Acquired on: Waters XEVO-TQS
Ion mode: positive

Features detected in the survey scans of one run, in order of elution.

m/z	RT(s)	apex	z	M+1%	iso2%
195.157	215	2.1e6	-	-	-
298.122	215	1.9e6	-	-	-
198.807	215	1.9e6	-	-	-
221.668	217	4.9e6	-	-	-
148.987	217	3.3e6	-	-	-
194.901	217	3.0e6	-	-	-
239.213	217	2.6e6	-	-	-
98.139	217	2.5e6	-	-	-
123.947	217	2.3e6	-	-	-
167.237	217	1.8e6	-	-	-
126.317	219	3.9e6	-	-	-
129.839	219	3.4e6	-	-	-
222.500	219	3.1e6	-	-	-
292.744	219	3.0e6	-	-	-
193.620	219	2.5e6	-	-	-
148.859	219	2.4e6	-	-	-
124.075	219	2.0e6	-	-	-
233.578	219	1.9e6	-	-	-
86.932	221	6.7e6	-	-	-
87.124	221	5.6e6	-	-	-
86.996	221	5.6e6	-	-	-
87.060	221	5.5e6	-	-	-
86.740	221	5.2e6	-	-	-
85.010	221	5.0e6	-	-	-
86.676	221	4.7e6	-	-	-
129.967	221	3.8e6	-	-	-
194.837	221	3.0e6	-	-	-
100.637	221	2.8e6	-	-	-
194.709	221	2.4e6	-	-	-
124.011	221	2.3e6	-	-	-
239.277	221	2.2e6	-	-	-
121.706	221	2.2e6	-	-	-
111.588	223	3.6e6	-	-	-
148.666	223	2.8e6	-	-	-
238.829	223	2.5e6	-	-	-
239.149	223	2.4e6	-	-	-
100.701	223	2.2e6	-	-	-
296.201	223	1.6e6	-	-	-
130.928	225	1.9e7	-	-	-
130.992	225	1.8e7	-	-	-
130.864	225	1.8e7	-	-	-
131.056	225	1.5e7	-	-	-
130.672	225	1.5e7	-	-	-
176.907	225	3.4e6	-	-	-
149.115	225	3.2e6	-	-	-
222.884	225	2.5e6	-	-	-
145.465	225	2.5e6	-	-	-
124.204	225	2.3e6	-	-	-
134.194	227	3.3e6	-	-	-
138.933	227	2.5e6	-	-	-
178.636	227	2.1e6	-	-	-
177.227	227	1.9e6	-	-	-
142.327	227	1.8e6	-	-	-
113.253	229	4.5e6	-	-	-
127.854	229	3.0e6	-	-	-
138.612	229	2.8e6	-	-	-
97.755	229	2.7e6	-	-	-
292.680	229	2.5e6	-	-	-
88.341	229	2.4e6	-	-	-
138.997	229	2.3e6	-	-	-
222.564	229	2.1e6	-	-	-
181.646	229	2.1e6	-	-	-
130.736	231	2.0e7	-	-	-
130.800	231	1.7e7	-	-	-
130.608	231	1.3e7	-	-	-
130.543	231	9.5e6	-	-	-
170.631	231	3.1e6	-	-	-
127.790	233	3.9e6	-	-	-
142.070	233	3.6e6	-	-	-
177.163	233	3.5e6	-	-	-
141.686	233	2.9e6	-	-	-
141.878	233	2.5e6	-	-	-
141.942	233	2.5e6	-	-	-
222.820	233	2.4e6	-	-	-
122.282	233	2.4e6	-	-	-
69.320	233	2.4e6	-	-	-
234.026	233	1.9e6	-	-	-
176.651	233	1.8e6	-	-	-
111.011	236	1.7e7	-	-	-
110.947	236	1.6e7	-	-	-
110.755	236	1.4e7	-	-	-
110.627	236	9.4e6	-	-	-
150.652	236	2.5e6	-	-	-
139.253	236	2.4e6	-	-	-
148.538	236	2.4e6	-	-	-
292.808	236	2.3e6	-	-	-
239.341	236	2.0e6	-	-	-
131.184	238	1.2e7	-	-	-
126.125	238	3.2e6	-	-	-
97.883	238	3.0e6	-	-	-
295.945	238	2.7e6	-	-	-
126.253	238	2.6e6	-	-	-
148.602	238	2.6e6	-	-	-
87.252	238	2.5e6	-	-	-
238.765	238	2.5e6	-	-	-
98.011	238	2.3e6	-	-	-
121.834	238	2.1e6	-	-	-
199.191	240	3.4e6	-	-	-
100.701	240	2.3e6	-	-	-
134.322	240	2.1e6	-	-	-
158.016	240	1.6e6	-	-	-
131.120	242	1.1e7	-	-	-
216.801	242	3.2e6	-	-	-
223.589	242	3.0e6	-	-	-
224.485	242	2.4e6	-	-	-
96.986	242	2.1e6	-	-	-
122.090	242	2.1e6	-	-	-
179.020	242	1.8e6	-	-	-
221.283	242	1.7e6	-	-	-
112.292	244	5.3e6	-	-	-
134.066	244	3.8e6	-	-	-
223.717	244	3.3e6	-	-	-
100.893	244	3.2e6	-	-	-
217.057	244	2.6e6	-	-	-
56.063	244	2.0e6	-	-	-
126.061	246	3.6e6	-	-	-
125.805	246	3.6e6	-	-	-
129.263	246	2.9e6	-	-	-
149.115	246	2.8e6	-	-	-
223.012	246	2.6e6	-	-	-
216.865	246	2.5e6	-	-	-
101.149	246	2.4e6	-	-	-
222.692	246	2.3e6	-	-	-
195.349	248	2.6e6	-	-	-
220.579	248	2.5e6	-	-	-
222.948	248	2.5e6	-	-	-
223.204	248	2.5e6	-	-	-
139.061	248	2.4e6	-	-	-
182.158	250	1.2e7	-	-	-
182.286	250	1.2e7	-	-	-
182.094	250	1.1e7	-	-	-
182.478	250	7.4e6	-	-	-
182.542	250	5.7e6	-	-	-
154.174	250	3.8e6	-	-	-
181.582	250	3.3e6	-	-	-
138.933	250	2.9e6	-	-	-
223.653	250	2.9e6	-	-	-
154.238	250	2.7e6	-	-	-
292.808	250	2.6e6	-	-	-
198.935	250	1.9e6	-	-	-
182.222	252	1.1e7	-	-	-
182.030	252	1.1e7	-	-	-
181.902	252	1.0e7	-	-	-
182.350	252	9.9e6	-	-	-
181.966	252	9.2e6	-	-	-
181.774	252	9.0e6	-	-	-
182.414	252	8.1e6	-	-	-
181.838	252	7.7e6	-	-	-
181.710	252	7.2e6	-	-	-
181.646	252	6.0e6	-	-	-
182.606	252	3.7e6	-	-	-
176.779	252	2.7e6	-	-	-
118.376	252	2.7e6	-	-	-
183.182	252	2.6e6	-	-	-
183.054	252	2.1e6	-	-	-
146.105	252	2.0e6	-	-	-
55.935	252	1.6e6	-	-	-
128.046	254	4.5e6	-	-	-
85.267	254	3.8e6	-	-	-
86.804	254	3.5e6	-	-	-
128.110	254	3.3e6	-	-	-
222.884	254	3.1e6	-	-	-
84.754	254	3.0e6	-	-	-
130.223	254	3.0e6	-	-	-
129.711	254	2.7e6	-	-	-
137.075	254	2.5e6	-	-	-
234.987	254	2.5e6	-	-	-
182.990	254	2.2e6	-	-	-
140.085	254	2.1e6	-	-	-
223.333	254	1.6e6	-	-	-
129.967	254	1.6e6	-	-	-
87.124	256	6.6e6	-	-	-
85.203	256	3.8e6	-	-	-
87.316	256	3.8e6	-	-	-
220.963	256	3.4e6	-	-	-
220.771	256	3.1e6	-	-	-
129.775	256	3.0e6	-	-	-
130.031	256	2.9e6	-	-	-
86.612	256	2.8e6	-	-	-
87.508	256	2.7e6	-	-	-
234.154	256	2.4e6	-	-	-
139.189	256	2.3e6	-	-	-
86.868	258	5.8e6	-	-	-
86.740	258	4.1e6	-	-	-
87.188	258	3.7e6	-	-	-
148.730	258	3.3e6	-	-	-
100.829	258	2.8e6	-	-	-
179.148	258	1.8e6	-	-	-
111.267	260	2.0e7	-	-	-
111.203	260	1.9e7	-	-	-
111.139	260	1.7e7	-	-	-
111.331	260	1.7e7	-	-	-
111.075	260	1.6e7	-	-	-
110.819	260	1.4e7	-	-	-
110.755	260	1.4e7	-	-	-
110.883	260	1.3e7	-	-	-
112.100	260	1.2e7	-	-	-
111.972	260	1.2e7	-	-	-
111.396	260	1.1e7	-	-	-
111.908	260	1.0e7	-	-	-
